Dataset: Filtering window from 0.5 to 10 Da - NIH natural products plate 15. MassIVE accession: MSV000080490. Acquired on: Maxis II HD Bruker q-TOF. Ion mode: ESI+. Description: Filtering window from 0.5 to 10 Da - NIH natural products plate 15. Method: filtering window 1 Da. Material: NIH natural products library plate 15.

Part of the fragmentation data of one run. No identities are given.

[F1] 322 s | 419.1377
mz_array = [187.0403, 191.0325, 217.0461, 218.0555, 219.0631, 223.0600, 355.0791, 387.1073, 419.1317]
intensity_array = [3, 4, 5, 81, 14, 9, 3, 6, 100]

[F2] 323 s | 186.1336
mz_array = [61.0109, 75.0261, 79.0232, 85.0297, 89.0417, 93.0351, 107.0513, 107.0664, 117.0757, 127.0937, 128.0986, 134.9791, 135.0811, 145.1045, 163.1149, 164.1170, 181.1261]
intensity_array = [9, 15, 8, 4, 5, 5, 5, 4, 6, 39, 4, 4, 7, 88, 100, 9, 12]

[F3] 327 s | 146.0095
mz_array = [97.9946, 100.1141, 105.0153, 106.0015, 106.9993, 116.0050, 118.0532, 120.0094, 122.9960, 123.9890, 125.0092, 128.0244, 134.9158, 137.1026, 146.0084]
intensity_array = [6, 7, 6, 5, 22, 100, 4, 6, 6, 13, 30, 4, 8, 7, 6]

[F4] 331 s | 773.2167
mz_array = [327.0856, 328.0843, 341.1075, 369.0969, 370.1039, 387.1071, 388.1059]
intensity_array = [79, 4, 6, 47, 4, 100, 7]

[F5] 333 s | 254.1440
mz_array = [136.0758, 176.1076, 194.1185, 204.1027, 208.1340, 222.1142]
intensity_array = [9, 21, 37, 19, 6, 100]

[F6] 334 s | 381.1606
mz_array = [107.0495, 125.0593, 135.0446, 139.0755, 153.0552, 165.0553, 167.0703, 197.0805, 205.0870, 245.1181, 271.0974, 273.1124, 305.1377, 317.1017, 349.1289]
intensity_array = [22, 4, 17, 10, 92, 100, 8, 6, 12, 10, 5, 20, 6, 14, 16]

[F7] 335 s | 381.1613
mz_array = [107.0493, 125.0599, 135.0452, 139.0755, 153.0557, 165.0555, 167.0704, 197.0814, 205.0859, 245.1175, 271.0976, 273.1122, 305.1383, 317.1021, 349.1282]
intensity_array = [18, 4, 15, 9, 100, 96, 9, 7, 13, 10, 5, 24, 8, 16, 24]

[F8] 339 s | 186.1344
mz_array = [61.0146, 75.0265, 77.0056, 89.0417, 99.0620, 127.0941, 145.1045, 163.1151, 163.9414, 181.1249, 186.1308]
intensity_array = [5, 5, 6, 7, 13, 33, 57, 100, 4, 14, 17]

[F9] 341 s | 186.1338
mz_array = [61.0112, 75.0269, 77.0073, 79.0228, 89.0427, 103.0544, 127.0941, 145.1051, 163.1154, 181.1251, 186.1307]
intensity_array = [10, 22, 5, 11, 5, 4, 59, 61, 100, 8, 9]

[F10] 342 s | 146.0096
mz_array = [95.0127, 98.0103, 107.0849, 113.0617, 114.9869, 116.0060, 116.0873, 116.9091, 118.8667, 122.9915, 123.9927, 125.0118, 132.9242, 134.8217, 136.9999, 146.0132]
intensity_array = [10, 7, 11, 7, 10, 91, 14, 5, 7, 21, 100, 30, 7, 5, 24, 20]

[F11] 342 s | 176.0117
mz_array = [97.9946, 103.0522, 106.9998, 107.0031, 116.0053, 125.0098, 131.0486, 137.0006, 146.0073]
intensity_array = [5, 6, 15, 11, 76, 51, 45, 35, 100]

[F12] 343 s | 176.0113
mz_array = [103.0528, 106.9993, 116.0061, 125.0108, 131.0484, 137.0005, 145.0564, 146.0074, 158.0026]
intensity_array = [8, 8, 100, 53, 70, 25, 5, 58, 11]

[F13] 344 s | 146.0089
mz_array = [71.9385, 86.0962, 87.0487, 95.0088, 97.9946, 99.0779, 100.0737, 100.1174, 105.9565, 106.9985, 107.9961, 116.0041, 117.0015, 118.0672, 123.9613, 123.9923, 125.0130, 128.0401, 146.0111]
intensity_array = [12, 13, 16, 14, 20, 8, 10, 9, 6, 12, 5, 100, 23, 15, 8, 10, 64, 8, 43]

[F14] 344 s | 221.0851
mz_array = [147.0439, 149.0607, 150.0679, 162.0677, 163.0395, 175.0415, 176.0477, 177.0530, 178.0633, 189.0553, 190.0625, 191.0335, 191.0714, 193.0860, 206.0583, 221.0816]
intensity_array = [2, 1, 1, 5, 2, 1, 2, 1, 4, 2, 23, 8, 2, 16, 14, 100]

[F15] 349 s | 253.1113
mz_array = [95.0863, 121.0991, 135.1188, 173.1310, 175.1478, 183.1057, 189.1634, 196.0746, 211.0978, 217.1608, 235.1692]
intensity_array = [8, 5, 29, 5, 18, 6, 6, 19, 100, 9, 24]

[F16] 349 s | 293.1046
mz_array = [70.9857, 71.0510, 85.0274, 109.0335, 111.0427, 125.0602, 129.0564, 147.0665, 153.0562, 162.0693, 165.0871, 179.0725, 181.0869, 183.0640, 190.0620, 201.0722, 213.0741, 231.1709, 239.0875, 257.0995, 275.1136, 275.1505]
intensity_array = [26, 38, 63, 22, 53, 29, 100, 45, 69, 21, 31, 32, 28, 30, 21, 36, 37, 28, 57, 53, 61, 52]

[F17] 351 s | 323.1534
mz_array = [88.9527, 97.0288, 105.9995, 109.0273, 109.0647, 121.0658, 124.0587, 125.0579, 135.0431, 139.0753, 153.0575, 165.0552, 166.9646, 167.0750, 172.9874, 189.0903, 227.0911, 227.1018, 245.1132, 273.1115, 273.1731, 323.1528]
intensity_array = [4, 4, 4, 4, 4, 4, 6, 17, 19, 100, 30, 24, 4, 8, 4, 8, 6, 10, 21, 57, 5, 9]

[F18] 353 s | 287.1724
mz_array = [141.1083, 169.1043, 209.1337, 227.1465, 237.1335, 241.1609, 255.1420, 259.1758, 270.1483]
intensity_array = [5, 30, 26, 46, 17, 22, 100, 5, 12]

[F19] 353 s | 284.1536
mz_array = [87.0422, 146.0961, 166.0881, 203.1378, 206.1160, 224.1275, 229.0512, 234.1136, 238.1473, 252.1220, 256.1515, 266.1402]
intensity_array = [6, 5, 21, 4, 33, 69, 5, 22, 27, 100, 13, 5]

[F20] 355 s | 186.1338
mz_array = [61.0117, 75.0271, 99.0620, 127.0937, 145.1036, 163.1148, 181.1276, 186.1311]
intensity_array = [7, 9, 8, 42, 53, 100, 9, 11]

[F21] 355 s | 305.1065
mz_array = [122.0322, 135.1173, 149.1332, 156.9827, 171.0139, 171.1153, 183.1110, 183.9135, 202.9765, 203.0366, 221.0098, 221.1133, 227.0017, 247.0617, 259.0232, 259.1736, 264.1254, 277.0902, 287.1219, 305.1021]
intensity_array = [5, 6, 5, 4, 6, 4, 6, 6, 6, 100, 5, 5, 4, 5, 6, 5, 5, 5, 9, 85]

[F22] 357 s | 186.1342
mz_array = [61.0106, 75.0256, 89.0420, 99.0632, 127.0944, 145.1049, 163.1151, 181.1271]
intensity_array = [5, 13, 12, 13, 61, 56, 100, 13]

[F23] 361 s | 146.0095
mz_array = [80.0297, 86.0040, 97.9991, 104.0681, 105.0682, 116.0042, 117.0026, 117.9992, 119.0467, 122.9916, 123.9958, 124.0853, 125.0108, 128.0986, 136.9094, 142.9809, 146.0078]
intensity_array = [13, 10, 28, 10, 11, 69, 24, 9, 7, 4, 17, 8, 100, 5, 5, 11, 46]

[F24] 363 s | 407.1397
mz_array = [91.0516, 103.0526, 104.9216, 105.0723, 121.0636, 121.1029, 123.0423, 131.0478, 135.9528, 149.0603, 189.9962, 203.0105, 211.0637, 225.1068, 229.0762, 275.0358, 308.0654, 311.0803, 325.6679, 326.1523, 375.0976, 376.1324]
intensity_array = [5, 5, 5, 6, 4, 5, 13, 13, 5, 100, 5, 5, 22, 5, 33, 6, 5, 4, 4, 5, 9, 4]

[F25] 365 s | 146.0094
mz_array = [79.0210, 82.0752, 97.9946, 105.9810, 106.9944, 109.0688, 116.0056, 118.0640, 121.8347, 122.9916, 123.9901, 124.9859, 125.0098, 128.0964, 128.9460, 138.9991, 143.0356]
intensity_array = [10, 9, 7, 10, 11, 7, 100, 9, 5, 11, 13, 7, 27, 9, 6, 11, 8]

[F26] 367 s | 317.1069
mz_array = [85.0645, 105.0322, 106.0379, 155.0347, 156.0367, 231.0292, 233.0457, 239.1247, 257.0827, 299.0770, 302.0462]
intensity_array = [5, 17, 14, 56, 31, 100, 89, 5, 4, 10, 6]

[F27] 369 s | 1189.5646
mz_array = [85.0278, 105.0723, 111.0451, 119.0835, 121.1034, 133.1076, 147.0635, 147.1210, 171.0663, 171.0997, 187.0607, 189.0762, 189.1255, 189.1601, 201.1695, 203.1797, 239.0891, 257.0967, 293.1191, 299.1138, 317.1265, 335.1317]
intensity_array = [7, 9, 18, 13, 11, 7, 9, 9, 41, 7, 9, 100, 12, 9, 13, 16, 23, 19, 22, 13, 12, 16]

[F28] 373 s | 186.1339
mz_array = [61.0106, 75.0270, 95.0145, 99.0625, 127.0953, 145.1043, 163.1148, 181.1273, 186.1312]
intensity_array = [6, 11, 6, 8, 37, 80, 100, 15, 20]

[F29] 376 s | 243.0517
mz_array = [84.9619, 85.9708, 125.0104, 162.9765, 163.9728, 177.0663, 180.9855, 182.9783, 198.9917, 201.0073, 202.1447, 203.0502, 209.0853, 220.0299, 223.1189, 224.0326, 225.1464, 227.0736, 229.0329, 232.0378, 235.0207, 243.0484]
intensity_array = [12, 12, 17, 14, 11, 12, 19, 21, 12, 11, 13, 10, 13, 92, 11, 74, 16, 11, 100, 26, 22, 47]

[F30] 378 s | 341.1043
mz_array = [129.0498, 138.0749, 139.0741, 149.0943, 161.0056, 161.1040, 167.1033, 169.1163, 175.0774, 178.1180, 187.0811, 227.0733, 244.9726, 263.0442, 265.0844, 266.0933, 273.1435, 275.8375, 311.1013, 323.0829, 338.3519, 341.1012]
intensity_array = [2, 3, 2, 4, 2, 2, 2, 2, 3, 2, 2, 8, 2, 2, 12, 2, 2, 2, 2, 2, 2, 100]

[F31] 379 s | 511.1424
mz_array = [127.0792, 165.9899, 177.0557, 199.0450, 241.1915, 267.0648, 267.1222, 336.1870, 343.1662, 349.1726, 448.2312]
intensity_array = [7, 10, 9, 8, 6, 100, 7, 5, 8, 6, 11]

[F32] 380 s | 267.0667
mz_array = [85.1030, 95.0883, 101.0365, 145.1019, 146.1886, 150.9523, 155.0435, 174.0820, 187.1436, 187.9549, 197.0894, 199.8816, 203.1153, 206.9525, 227.0701, 228.9683, 231.1514, 235.0963, 249.0582, 249.1242, 249.1566, 267.0643]
intensity_array = [17, 17, 16, 16, 17, 54, 22, 17, 16, 13, 13, 19, 14, 20, 23, 35, 23, 18, 16, 51, 21, 100]

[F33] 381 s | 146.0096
mz_array = [78.0134, 91.0573, 95.0069, 106.0056, 107.0026, 116.0056, 122.9960, 123.9635, 123.9909, 125.0110, 137.0094, 146.0060]
intensity_array = [8, 11, 8, 6, 7, 100, 8, 7, 19, 47, 10, 8]

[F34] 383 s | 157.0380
mz_array = [79.0218, 116.0055, 146.0056]
intensity_array = [100, 11, 11]

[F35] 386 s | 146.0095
mz_array = [63.0066, 74.0616, 78.0170, 106.9988, 115.9824, 116.0046, 117.0058, 117.1499, 118.9642, 121.9664, 123.9926, 124.0166, 125.0127, 127.0971, 131.0857, 133.9576, 134.9164, 137.0000, 146.0073]
intensity_array = [6, 5, 10, 20, 6, 100, 5, 11, 5, 4, 14, 7, 32, 9, 7, 5, 5, 8, 59]

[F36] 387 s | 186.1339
mz_array = [61.0105, 75.0265, 77.0042, 79.0216, 89.0408, 99.0626, 103.0553, 107.0529, 121.0692, 127.0939, 145.1055, 163.1158, 164.1161, 181.1263, 186.1304]
intensity_array = [6, 9, 4, 8, 5, 6, 5, 6, 4, 47, 65, 100, 5, 12, 9]

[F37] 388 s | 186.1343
mz_array = [61.0115, 75.0270, 79.0206, 89.0413, 99.0607, 107.0546, 121.0702, 127.0942, 145.1049, 146.1086, 163.1155, 164.1156, 181.1266, 186.1316]
intensity_array = [10, 16, 7, 9, 9, 4, 5, 46, 69, 5, 100, 5, 11, 16]

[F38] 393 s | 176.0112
mz_array = [97.9946, 106.9980, 116.0047, 125.0103, 137.0002, 146.0070, 158.0069]
intensity_array = [8, 20, 100, 41, 22, 94, 4]

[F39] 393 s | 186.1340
mz_array = [61.0108, 75.0263, 79.0206, 89.0417, 99.0639, 127.0945, 145.1043, 163.1155, 181.1239, 186.1310]
intensity_array = [4, 7, 5, 9, 11, 35, 63, 100, 9, 13]

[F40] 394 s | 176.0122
mz_array = [95.0109, 97.9949, 106.9990, 116.0057, 125.0107, 137.0008, 146.0062]
intensity_array = [8, 8, 16, 78, 29, 45, 100]

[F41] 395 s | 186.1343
mz_array = [61.0118, 75.0246, 79.0217, 89.0419, 93.0358, 127.0941, 145.1049, 163.1153, 181.1264, 186.1311]
intensity_array = [6, 8, 9, 8, 6, 44, 66, 100, 11, 10]

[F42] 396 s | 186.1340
mz_array = [61.0106, 75.0281, 99.0623, 127.0949, 145.1042, 163.1147, 181.1249, 186.1307]
intensity_array = [7, 6, 7, 45, 50, 100, 9, 19]

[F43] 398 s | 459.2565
mz_array = [86.0968, 93.0703, 120.0806, 125.0601, 132.1023, 135.0818, 139.0758, 163.0757, 181.0862, 233.1666, 279.1703]
intensity_array = [5, 4, 81, 50, 8, 5, 32, 44, 43, 11, 100]

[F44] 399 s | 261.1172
mz_array = [189.0556, 243.1016]
intensity_array = [100, 21]

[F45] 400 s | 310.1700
mz_array = [131.0511, 177.0572, 189.0554, 243.1014, 261.1119]
intensity_array = [4, 5, 84, 40, 100]

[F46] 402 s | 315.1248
mz_array = [79.0192, 116.9843, 148.1226, 149.0676, 154.0673, 154.9371, 177.0028, 177.0901, 181.0884, 181.1445, 206.9408, 233.1314, 236.9867, 237.1126, 241.0681, 247.0741, 259.0968, 265.0825, 273.0646, 283.0952, 295.0931, 297.0804]
intensity_array = [30, 16, 29, 100, 23, 21, 27, 16, 19, 22, 23, 19, 18, 32, 14, 20, 17, 21, 15, 72, 25, 34]

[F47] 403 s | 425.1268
mz_array = [159.1144, 174.1161, 187.0539, 211.0936, 215.1447, 223.0908, 224.0017, 252.1272, 265.0275, 274.2188, 281.0485, 309.0782, 311.0417, 311.0978, 321.0424, 360.2768, 361.1224, 425.1219]
intensity_array = [5, 4, 3, 3, 4, 6, 4, 4, 4, 3, 3, 6, 3, 3, 3, 3, 2, 100]

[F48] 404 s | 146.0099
mz_array = [60.9782, 79.0192, 97.9926, 100.0737, 101.0725, 104.0174, 106.9841, 114.0085, 114.9848, 116.0044, 117.0037, 123.0202, 123.9613, 123.9932, 124.9888, 125.0094, 128.0401, 134.9187, 137.0001, 138.9991, 144.0430, 146.0084]
intensity_array = [6, 4, 8, 6, 4, 14, 22, 8, 12, 100, 9, 7, 7, 33, 30, 42, 5, 5, 10, 7, 7, 9]

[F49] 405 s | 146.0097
mz_array = [79.0228, 97.9926, 104.0438, 106.9841, 116.0049, 118.0683, 120.0007, 122.0213, 123.9945, 125.0123, 132.9632, 137.0025, 146.0089]
intensity_array = [5, 14, 5, 6, 100, 5, 7, 7, 6, 55, 7, 17, 39]

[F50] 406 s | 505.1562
mz_array = [103.0537, 107.0531, 123.0467, 147.0503, 149.0639, 175.0436, 189.0641, 193.0508, 205.0498, 235.0755, 254.0894, 263.0649, 265.0836, 311.0920, 312.0973, 319.1042, 325.1064, 326.0794, 326.1131, 337.1060, 351.0840, 369.0956]
intensity_array = [8, 10, 9, 7, 11, 12, 8, 86, 30, 18, 9, 8, 11, 9, 20, 6, 32, 15, 7, 18, 100, 7]

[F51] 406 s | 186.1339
mz_array = [61.0126, 61.0201, 75.0264, 76.9361, 79.0205, 89.0410, 99.0630, 107.0523, 127.0949, 145.1031, 163.1149, 164.1221, 181.1279, 186.1328]
intensity_array = [7, 7, 5, 6, 8, 5, 9, 7, 27, 50, 100, 5, 11, 17]

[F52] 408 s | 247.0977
mz_array = [90.9777, 100.0717, 109.1020, 119.0814, 124.0853, 134.1394, 142.9999, 168.9182, 169.0878, 169.8797, 179.0690, 186.0141, 186.9275, 186.9724, 187.0022, 198.1202, 199.1095, 201.1257, 204.9524, 205.0406, 208.0461, 247.0954]
intensity_array = [5, 5, 7, 4, 6, 6, 7, 100, 6, 5, 6, 6, 68, 4, 5, 5, 5, 5, 6, 8, 6, 92]

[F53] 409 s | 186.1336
mz_array = [99.0611, 117.0719, 127.0927, 127.1195, 145.1051, 163.1163, 164.1149, 168.9287, 181.1270, 186.1307]
intensity_array = [8, 8, 24, 4, 66, 100, 13, 4, 10, 22]

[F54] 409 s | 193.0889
mz_array = [151.0753, 151.9600, 152.0772, 164.9696, 165.0936]
intensity_array = [100, 5, 8, 5, 7]

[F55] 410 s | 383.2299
mz_array = [111.0812, 159.1160, 269.1891, 287.1996, 305.2118, 306.2131]
intensity_array = [15, 5, 11, 42, 100, 4]

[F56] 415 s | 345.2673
mz_array = [60.9239, 69.0363, 80.0617, 95.0888, 135.1161, 153.0992, 153.1241, 157.0882, 167.0699, 179.1488, 181.0884, 197.0866, 199.1311, 203.1765, 219.1196, 221.1861, 239.1967, 253.2269, 273.2190, 291.2378, 292.2316, 309.2404]
intensity_array = [6, 8, 7, 13, 43, 6, 8, 8, 6, 8, 6, 6, 100, 13, 8, 16, 16, 6, 6, 23, 7, 11]

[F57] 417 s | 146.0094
mz_array = [86.9597, 97.9906, 101.0465, 106.9862, 113.9893, 114.9848, 116.0058, 118.0683, 123.1173, 123.9635, 123.9900, 124.9870, 125.0118, 131.0037, 133.0113, 137.0048]
intensity_array = [6, 7, 7, 9, 8, 6, 100, 5, 8, 5, 16, 16, 30, 7, 6, 6]

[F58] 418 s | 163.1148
mz_array = [107.0498, 135.0809, 163.1124]
intensity_array = [60, 60, 100]

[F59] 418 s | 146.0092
mz_array = [79.0228, 105.0132, 106.9985, 110.0092, 116.0061, 122.0202, 122.0388, 123.0357, 123.9502, 123.9949, 125.0159, 125.0388, 126.0170, 139.0225]
intensity_array = [10, 5, 7, 7, 100, 13, 6, 8, 7, 17, 40, 9, 7, 7]

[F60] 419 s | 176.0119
mz_array = [97.9965, 116.0048, 125.0098, 137.0025, 146.0069, 161.0477]
intensity_array = [5, 100, 31, 24, 86, 6]

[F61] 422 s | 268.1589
mz_array = [101.0600, 148.0762, 176.1074, 204.1024, 208.1339, 209.1376, 236.1289]
intensity_array = [23, 5, 37, 10, 100, 5, 83]

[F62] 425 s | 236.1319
mz_array = [96.0444, 101.0615, 108.0932, 113.0574, 148.0694, 158.1504, 159.0933, 163.8965, 176.1100, 188.0503, 195.9691, 204.1194, 208.1317, 213.0302, 218.0292, 225.0263]
intensity_array = [33, 98, 34, 18, 25, 81, 32, 15, 20, 19, 26, 22, 100, 23, 28, 22]

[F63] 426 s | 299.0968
mz_array = [238.0637, 266.0584, 284.0690, 299.0930]
intensity_array = [5, 12, 18, 100]
